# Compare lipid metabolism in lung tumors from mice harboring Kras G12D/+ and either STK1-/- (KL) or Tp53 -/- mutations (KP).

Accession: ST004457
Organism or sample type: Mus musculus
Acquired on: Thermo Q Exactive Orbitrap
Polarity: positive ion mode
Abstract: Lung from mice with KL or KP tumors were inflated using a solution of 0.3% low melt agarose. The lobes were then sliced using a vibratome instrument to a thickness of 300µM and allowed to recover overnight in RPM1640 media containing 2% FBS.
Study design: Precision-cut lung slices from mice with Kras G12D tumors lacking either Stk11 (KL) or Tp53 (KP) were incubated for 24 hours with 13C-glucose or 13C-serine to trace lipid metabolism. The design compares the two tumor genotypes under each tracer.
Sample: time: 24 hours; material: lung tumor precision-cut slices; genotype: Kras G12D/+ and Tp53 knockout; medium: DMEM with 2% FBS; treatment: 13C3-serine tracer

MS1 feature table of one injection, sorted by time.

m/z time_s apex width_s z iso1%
909.822 931 9.4e5 10 - -
699.678 932 2.3e6 15 - -
950.720 932 7.3e5 12 - -
858.718 932 7.2e5 12 1 56
946.766 933 4.8e6 12 1 31
942.754 933 4.5e6 14 - -
668.618 933 2.1e6 10 1 45
659.597 933 1.2e6 8 1 40
677.627 933 9.4e5 7 - -
703.679 933 9.1e5 7 - -
634.585 933 7.6e5 10 - -
674.642 934 3.8e6 7 - -
948.735 934 7.5e5 18 - -
675.645 934 3.1e6 6 - -
1328.302 934 7.5e5 5 - -
676.648 935 2.8e6 6 1 38
676.624 935 2.1e6 7 - -
1493.022 935 1.7e6 9 1 99
633.581 935 1.6e6 10 - -
700.681 935 1.3e6 14 - -
830.749 935 8.9e5 13 - -
1305.316 935 8.6e5 4 1 111
845.747 935 5.5e6 8 - -
785.739 935 5.2e6 12 1 55
846.753 935 4.9e6 10 1 78
982.879 935 4.2e6 32 - -
878.759 935 3.1e6 18 - -
636.656 935 2.7e6 6 1 30
625.519 935 1.3e6 9 1 52
1508.392 935 7.2e5 5 1 59
946.726 936 4.0e6 17 1 65
573.487 936 2.4e6 9 1 39
1475.995 936 1.4e6 9 1 85
984.886 936 1.3e6 31 - -
696.686 936 7.3e6 7 1 49
880.679 936 8.2e5 6 1 59
660.665 936 8.1e5 5 - -
1443.006 937 4.6e6 12 1 91
602.523 937 1.2e6 8 - -
828.743 938 4.9e6 17 1 60
1425.980 938 3.9e6 10 1 98
1447.961 938 2.0e6 16 1 91
635.653 939 7.2e5 3 - -
591.571 939 2.6e6 8 - -
831.767 939 8.3e5 10 1 61
856.679 939 7.2e5 8 1 75
900.704 939 7.1e5 14 - -
892.738 940 8.0e6 30 - -
680.682 940 6.6e6 7 1 37
626.608 940 3.3e6 7 1 48
857.745 940 2.9e6 13 - -
609.581 940 2.6e6 7 1 39
697.589 940 1.3e6 16 1 51
571.472 940 8.7e5 15 - -
819.726 940 3.1e6 15 1 43
879.764 940 2.1e6 18 - -
827.753 940 9.3e5 10 - -
592.574 941 9.3e5 9 - -
634.640 941 7.6e5 28 - -
818.723 942 4.6e6 16 - -
1056.296 942 2.3e6 7 1 72
682.598 942 1.7e6 6 1 43
1002.829 942 1.4e6 23 - -
858.753 942 2.7e6 21 1 41
912.792 942 2.0e6 25 - -
954.759 942 1.2e6 37 - -
897.754 944 2.2e6 13 - -
914.798 944 5.9e6 21 - -
953.756 944 1.5e6 41 - -
978.760 944 1.1e6 16 - -
982.772 944 8.9e5 16 - -
686.642 944 8.2e5 8 - -
1054.296 945 2.6e6 6 1 105
911.789 945 4.7e6 26 - -
659.597 945 1.1e6 10 - -
915.801 946 2.0e6 21 1 37
1499.993 946 8.5e5 10 - -
748.527 946 7.3e5 4 - -
957.848 946 9.5e5 20 - -
910.785 947 7.2e6 27 - -
896.709 947 4.8e6 24 1 61
978.820 947 3.8e6 20 - -
980.767 947 1.9e6 23 1 64
977.758 947 1.8e6 20 - -
1734.530 947 8.2e5 15 - -
903.782 947 8.2e5 3 - -
1730.517 947 1.3e6 11 1 101
1738.482 947 1.2e6 14 1 86
742.649 948 6.2e6 21 1 56
918.806 948 1.1e6 17 1 65
695.638 948 1.1e6 9 - -
956.845 949 1.1e6 10 - -
672.665 949 9.6e5 8 1 41
623.503 949 8.6e5 8 - -
905.790 949 2.9e6 13 1 59
690.675 949 1.0e6 8 1 44
861.714 949 8.5e5 8 - -
602.512 950 1.4e6 15 - -
1736.476 950 1.3e6 11 - -
1732.523 950 1.0e6 12 1 124
899.729 951 5.4e6 13 - -
888.822 951 3.8e6 18 - -
894.843 951 1.5e6 13 - -
895.705 951 1.1e6 16 - -
890.829 952 2.0e6 17 - -
744.656 952 1.4e6 18 - -
899.860 952 1.3e6 17 1 62
940.844 952 7.7e5 23 - -
955.843 952 1.8e6 21 - -
902.780 952 1.6e6 10 - -
1455.004 952 1.4e6 9 - -
931.835 952 1.1e6 30 - -
893.699 953 3.8e6 26 1 60
917.802 953 2.2e6 19 - -
895.847 953 1.9e6 14 - -
1735.472 953 1.0e6 15 - -
860.710 953 9.9e5 10 - -
1001.756 953 9.3e5 19 - -
1728.509 953 7.9e5 17 - -
883.807 953 8.2e6 18 - -
884.809 953 8.0e6 18 - -
1019.779 953 5.5e6 11 1 60
1474.980 953 4.1e6 10 1 53
893.840 953 1.8e6 15 - -
900.732 953 1.7e6 9 1 33
898.856 953 1.1e6 17 - -
1737.479 953 1.1e6 2 - -
901.867 953 8.5e5 15 - -
601.519 954 7.6e6 10 1 40
889.826 954 4.5e6 17 - -
855.745 954 1.7e6 5 - -
892.836 954 1.6e6 17 - -
979.822 954 1.4e6 19 - -
578.523 954 7.3e5 20 - -
985.844 954 7.1e5 12 - -
1016.770 955 4.2e6 10 1 72
930.831 955 3.1e6 30 - -
897.853 955 1.7e6 13 - -
880.795 956 7.6e6 18 - -
881.799 956 7.5e6 19 - -
1473.977 956 4.1e6 12 - -
930.810 956 9.4e5 9 - -
999.812 956 5.8e6 19 - -
931.813 956 1.8e6 17 - -
883.744 956 1.2e6 21 - -
708.613 957 1.2e6 11 - -
581.532 957 7.6e5 14 - -
965.809 957 7.3e5 14 - -
882.804 957 8.3e6 17 - -
942.753 957 7.7e6 19 1 82
935.828 957 3.1e6 24 1 62
948.737 957 8.8e5 8 - -
928.743 958 6.1e6 30 1 40
1000.815 958 3.7e6 17 - -
896.850 958 1.4e6 5 - -
830.699 958 1.0e6 9 - -
868.760 958 4.1e6 7 1 66
932.756 958 2.2e6 21 1 31
891.832 958 2.1e6 17 - -
932.818 958 1.8e6 14 - -
850.751 958 1.3e6 4 - -
939.841 958 1.2e6 19 - -
652.623 958 9.7e5 6 - -
934.824 959 2.0e6 25 - -
846.736 959 1.9e6 12 1 29
944.718 959 1.3e6 31 - -
810.718 959 1.2e6 7 1 51
955.805 959 1.2e6 10 - -
967.817 959 8.3e5 11 - -
953.838 959 9.0e5 5 - -
824.655 960 2.4e6 8 1 67
890.742 960 1.6e6 7 1 73
893.741 960 5.6e6 29 - -
933.822 960 2.8e6 23 - -
842.723 960 2.7e6 14 - -
929.808 960 1.8e6 19 - -
964.812 960 1.1e6 12 - -
1710.530 960 8.3e5 2 - -
1048.831 960 7.2e5 9 - -
943.715 961 2.2e6 31 - -
960.801 961 1.4e6 21 - -
856.715 961 1.0e6 9 1 79
792.566 961 8.5e5 7 - -
1708.522 961 7.7e5 13 - -
963.811 962 1.3e6 16 - -
886.750 962 8.3e5 18 - -
580.529 963 1.6e6 24 - -
886.725 963 9.3e5 14 1 45
902.817 963 4.2e6 22 1 76
1712.474 963 7.5e5 26 - -
1706.517 964 1.2e6 4 1 76
980.844 964 9.8e5 8 - -
924.709 964 7.1e5 12 - -
680.634 965 1.4e6 13 1 48
856.765 965 1.2e6 12 - -
961.804 966 9.8e5 22 1 45
1711.472 966 9.4e5 10 - -
780.707 966 9.1e5 8 - -
768.707 966 7.9e5 8 1 59
804.744 966 1.2e6 14 1 64
750.712 967 5.3e6 31 - -
720.650 967 2.4e6 9 1 51
979.837 967 1.7e6 22 - -
952.832 967 1.0e6 7 1 64
834.719 967 1.0e6 7 - -
815.553 967 7.2e5 6 - -
858.773 967 1.5e6 8 - -
865.795 967 1.2e6 17 - -
752.718 967 9.1e5 26 - -
832.716 967 8.4e5 12 - -
863.783 968 8.3e5 12 - -
509.493 968 7.2e5 8 - -
577.519 968 2.2e6 30 - -
833.719 968 7.4e5 10 - -
887.788 969 5.5e6 20 - -
1401.979 969 7.3e5 14 1 103
857.768 969 2.5e6 15 - -
904.825 969 1.3e6 17 - -
734.630 969 7.3e5 5 - -
1684.461 970 9.6e5 8 1 125
889.795 970 6.6e6 24 - -
751.715 970 3.4e6 31 - -
667.679 970 2.7e6 7 - -
668.682 970 2.2e6 7 1 53
894.803 970 1.1e6 19 - -
1495.037 971 4.0e6 8 - -
1478.011 971 3.2e6 9 - -
627.534 971 2.8e6 9 - -
888.791 971 2.1e6 20 - -
888.765 971 7.9e5 15 - -
666.675 971 3.1e6 7 - -
1497.044 971 2.2e6 7 1 32
1499.993 971 1.8e6 8 1 89
1480.017 971 1.6e6 8 1 59
727.565 972 7.1e6 7 1 48
869.839 972 5.6e6 19 1 69
864.763 972 1.2e6 13 1 80
895.806 972 1.1e6 11 - -
866.829 972 7.0e6 17 - -
744.592 972 6.7e6 7 1 58
890.798 972 3.9e6 21 - -
579.516 972 3.3e6 17 - -
1686.530 972 2.6e6 13 - -
879.874 972 1.9e6 10 1 31
699.595 972 1.7e6 7 1 50
892.799 972 9.8e5 16 - -
577.509 972 9.7e5 9 - -
867.800 972 8.0e5 12 - -
1683.520 973 3.6e6 13 1 81
1496.041 973 3.2e6 10 - -
1479.014 973 3.0e6 9 - -
1687.471 973 2.7e6 14 - -
872.751 973 6.2e6 10 - -
871.847 973 6.0e6 17 - -
875.859 973 4.4e6 18 1 53
1688.536 973 8.2e5 10 - -
628.538 974 1.1e6 10 - -
994.330 974 7.5e5 6 1 86
578.513 974 8.0e6 17 - -
867.833 974 6.9e6 19 1 60
551.503 974 4.8e6 41 - -
555.517 974 1.7e6 17 - -
860.769 974 1.1e6 5 - -
1686.468 974 9.6e5 14 - -
869.741 975 6.5e6 19 1 41
873.853 975 5.4e6 19 1 68
872.849 975 4.0e6 16 - -
1682.517 975 3.7e6 14 - -
576.507 975 3.6e6 18 - -
1685.526 975 3.3e6 13 - -
1688.475 975 2.3e6 16 1 64
1687.533 975 1.5e6 13 - -
1679.506 975 1.5e6 13 1 121
876.703 975 8.1e5 16 - -
926.817 975 3.5e6 4 - -
891.801 975 1.7e6 20 - -
878.871 975 1.5e6 14 - -
862.784 975 9.5e5 14 - -
872.710 976 5.3e6 21 1 56
869.699 976 4.1e6 20 1 64
552.507 976 1.9e6 41 - -
863.783 976 8.6e5 15 - -
580.519 976 7.1e5 10 - -
858.741 977 4.0e6 19 - -
855.731 977 4.0e6 18 - -
873.755 977 2.6e6 7 - -
882.791 977 2.3e6 15 - -
960.828 977 9.6e5 18 1 41
893.800 978 2.1e6 19 - -
1532.397 978 1.1e6 7 1 73
554.513 978 4.3e6 25 - -
871.764 978 3.4e6 9 - -
642.654 978 1.6e6 6 1 41
1534.406 978 1.4e6 8 1 100
874.713 978 1.1e6 6 - -
836.735 978 9.1e5 10 - -
911.830 978 8.2e5 2 - -
866.797 978 8.0e5 8 - -
700.658 979 3.4e6 8 1 52
866.768 979 1.0e6 14 - -
1512.423 979 9.5e5 7 1 67
933.769 979 8.5e5 7 - -
663.675 980 3.0e6 8 1 24
1531.394 980 1.2e6 6 - -
904.775 980 7.7e5 17 - -
681.686 980 3.5e6 8 1 25
1032.896 980 9.0e5 26 - -
1536.410 980 7.3e5 8 - -
622.649 981 8.8e5 6 1 59
931.786 982 1.8e6 12 - -
813.765 982 1.3e6 12 - -
823.758 982 9.0e5 15 - -
810.755 982 8.7e5 17 - -
570.524 982 1.6e6 6 - -
638.672 982 1.5e6 5 - -
958.822 983 3.0e6 15 1 60
907.833 983 1.2e6 24 - -
933.731 983 2.4e6 15 - -
686.680 983 1.4e6 8 1 68
910.812 983 1.1e6 16 - -
1000.736 984 2.1e6 12 - -
571.528 984 8.0e5 6 - -
814.768 984 7.6e5 15 - -
637.669 984 5.4e6 7 - -
671.503 984 1.4e6 14 1 65
1430.001 984 8.7e5 12 1 34
906.828 985 2.2e6 29 - -
1445.022 985 1.9e6 14 1 111
704.691 985 1.9e6 7 1 64
997.726 985 1.7e6 9 - -
934.735 985 1.6e6 12 1 41
1449.977 985 1.1e6 14 - -
746.665 985 8.5e5 9 - -
660.614 985 7.5e5 19 - -
938.811 985 7.2e5 14 - -
920.760 985 3.9e6 17 - -
1001.739 985 1.3e6 11 1 40
923.709 985 1.0e6 13 - -
1042.787 985 7.8e5 9 - -
815.700 986 4.3e6 2 - -
813.685 986 2.9e6 3 1 52
1427.996 986 2.1e6 16 1 90
998.729 986 1.4e6 9 - -
630.618 986 1.3e6 22 1 55
685.617 986 1.3e6 9 - -
858.694 986 7.4e5 8 1 68
914.799 988 2.3e6 18 - -
926.721 988 1.1e6 15 1 47
684.613 988 2.6e6 7 - -
939.811 988 2.4e6 23 - -
998.790 988 1.2e6 12 - -
1450.981 988 1.1e6 14 - -
537.524 988 7.7e5 16 - -
1033.899 988 7.6e5 24 - -
943.758 989 5.3e6 13 1 50
905.827 989 4.3e6 44 - -
923.770 989 2.9e6 11 - -
916.844 989 1.1e6 16 - -
1048.834 989 8.9e5 13 1 77
593.586 989 8.8e5 5 - -
518.369 989 7.9e5 25 - -
913.795 990 4.4e6 17 - -
936.801 990 2.4e6 21 1 82
911.790 990 1.8e6 23 - -
589.516 990 8.0e5 6 - -
942.754 990 8.1e6 12 - -
908.804 990 6.2e6 21 - -
845.742 990 4.7e6 16 1 42
958.770 990 1.3e6 18 1 63
913.765 990 8.0e5 15 - -
1022.818 990 7.4e5 14 - -
915.840 991 2.6e6 16 - -
1002.829 991 2.3e6 28 - -
941.806 991 1.4e6 12 1 68
950.721 991 1.1e6 12 - -
947.710 991 7.3e5 9 - -
860.795 991 8.3e5 15 - -
919.857 992 8.9e5 11 - -
1023.819 993 7.5e5 14 - -
1454.011 994 5.8e6 10 - -
907.813 994 3.0e6 25 - -
910.827 994 2.5e6 24 - -
1000.824 994 2.1e6 25 - -
955.763 994 1.6e6 22 - -
915.803 994 8.2e5 13 - -
858.789 994 5.0e6 16 - -
911.830 994 4.4e6 21 1 75
917.850 994 1.2e6 17 1 61
972.742 994 1.2e6 9 - -
1472.041 995 5.3e6 10 1 52
908.757 995 4.3e6 24 1 29
1001.826 995 4.0e6 39 - -
909.808 995 3.3e6 23 - -
1024.833 995 1.2e6 10 - -
969.731 995 1.2e6 20 - -
857.781 995 7.2e5 8 - -
912.765 995 7.2e5 16 - -
601.519 995 7.9e6 10 1 41
998.817 995 6.6e6 26 - -
922.725 995 5.2e6 23 1 54
